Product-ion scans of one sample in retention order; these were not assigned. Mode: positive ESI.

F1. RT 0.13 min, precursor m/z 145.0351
>40%: 122.0191 | 10-40%: 84.9598	121.9661 | <10%: 97.0076	104.0088	126.9554

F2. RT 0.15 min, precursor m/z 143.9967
>40%: 84.9598	122.0192 | 10-40%: 97.0077	102.9704	120.0236 | <10%: 102.9478	120.9812	121.9664

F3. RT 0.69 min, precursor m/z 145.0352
>40%: 122.0191 | 10-40%: 84.9596 | <10%: 72.0812	97.0076	102.9702	103.0541	121.9660	145.0358

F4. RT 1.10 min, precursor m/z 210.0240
>40%: 163.0269	187.0079	210.0246 | 10-40%: 71.0492 | <10%: 100.9624	103.0084	103.1043	139.9819	145.0176	168.9979

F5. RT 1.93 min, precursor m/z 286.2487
>40%: 128.1068	286.2491 | 10-40%: 142.1225 | <10%: 57.9146

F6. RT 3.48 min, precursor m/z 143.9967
>40%: 84.9597	120.0234	122.0191 | 10-40%: 97.0074	102.9701	121.9661 | <10%: 60.9580	60.9867	62.9294	78.9970	79.0180	98.0963	102.0128	103.9555	104.0088

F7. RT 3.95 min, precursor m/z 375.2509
>40%: 375.2510 | <10%: 64.9776	96.0227	155.9212	167.8334	218.8614	297.2367	311.1012

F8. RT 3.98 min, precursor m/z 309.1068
>40%: 309.1068 | 10-40%: 159.0392 | <10%: 228.0481	291.0959

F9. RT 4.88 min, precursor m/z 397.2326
>40%: 397.2322 | 10-40%: 62.9821 | <10%: 70.0157	88.9960

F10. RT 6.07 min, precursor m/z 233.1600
>40%: 148.1122	168.9469	174.1279

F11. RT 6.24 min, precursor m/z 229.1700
>40%: 229.1697 | <10%: 129.1156

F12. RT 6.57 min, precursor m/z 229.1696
>40%: 229.1700 | <10%: 79.0454

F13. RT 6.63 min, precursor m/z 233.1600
>40%: 107.0859	148.1125	162.1275	168.9456	174.1279 | 10-40%: 62.9427	85.9275

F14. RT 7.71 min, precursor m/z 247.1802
>40%: 247.1803 | <10%: 141.0736

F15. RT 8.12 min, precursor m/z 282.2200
>40%: 282.2227 | <10%: 231.9012	251.0972	257.9987

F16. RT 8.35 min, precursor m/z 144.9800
>40%: 121.9660 | 10-40%: 62.9294	103.9554 | <10%: 120.9649	144.9819

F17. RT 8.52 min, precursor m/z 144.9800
>40%: 121.9660 | 10-40%: 62.9294	103.9555 | <10%: 120.9648	144.9825

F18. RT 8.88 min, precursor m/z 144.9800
>40%: 121.9660 | 10-40%: 62.9294	103.9555 | <10%: 144.9817

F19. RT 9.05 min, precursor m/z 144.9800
>40%: 121.9660 | 10-40%: 62.9294	103.9554 | <10%: 120.9648	144.9820

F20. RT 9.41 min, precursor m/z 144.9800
>40%: 121.9661 | 10-40%: 62.9294	103.9555 | <10%: 120.9648	144.9821

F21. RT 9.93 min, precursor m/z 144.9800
>40%: 121.9660 | 10-40%: 62.9293	103.9554

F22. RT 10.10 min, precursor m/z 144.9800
>40%: 121.9661 | 10-40%: 62.9294	103.9553 | <10%: 144.9821

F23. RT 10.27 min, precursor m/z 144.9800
>40%: 121.9660 | 10-40%: 62.9294	103.9552 | <10%: 144.9817

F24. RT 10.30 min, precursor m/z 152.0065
>40%: 88.0042 | 10-40%: 68.0497	89.0018	97.0094	111.0202	133.9749 | <10%: 78.9990

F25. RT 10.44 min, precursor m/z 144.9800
>40%: 121.9660 | 10-40%: 62.9293	103.9555 | <10%: 144.9818

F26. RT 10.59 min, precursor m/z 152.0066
>40%: 88.0042	97.0097 | 10-40%: 55.0512	68.8836	78.9993

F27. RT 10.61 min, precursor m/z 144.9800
>40%: 121.9660 | 10-40%: 62.9294	103.9555 | <10%: 120.9646	144.9820

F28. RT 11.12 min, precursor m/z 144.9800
>40%: 121.9660 | 10-40%: 62.9293	103.9553 | <10%: 144.9817

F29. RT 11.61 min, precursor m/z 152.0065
>40%: 88.0043	97.0095 | <10%: 53.0672	109.0146

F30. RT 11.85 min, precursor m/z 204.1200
>40%: 113.9636 | 10-40%: 112.9666	131.9742 | <10%: 72.9373	122.0711	130.9773	154.9902

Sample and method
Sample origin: Rattus
MS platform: Q Exactive
Preparation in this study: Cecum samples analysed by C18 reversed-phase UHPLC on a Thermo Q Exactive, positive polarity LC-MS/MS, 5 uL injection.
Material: cecum
Method: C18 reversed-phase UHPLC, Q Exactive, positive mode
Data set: SEED - Rat Cecum
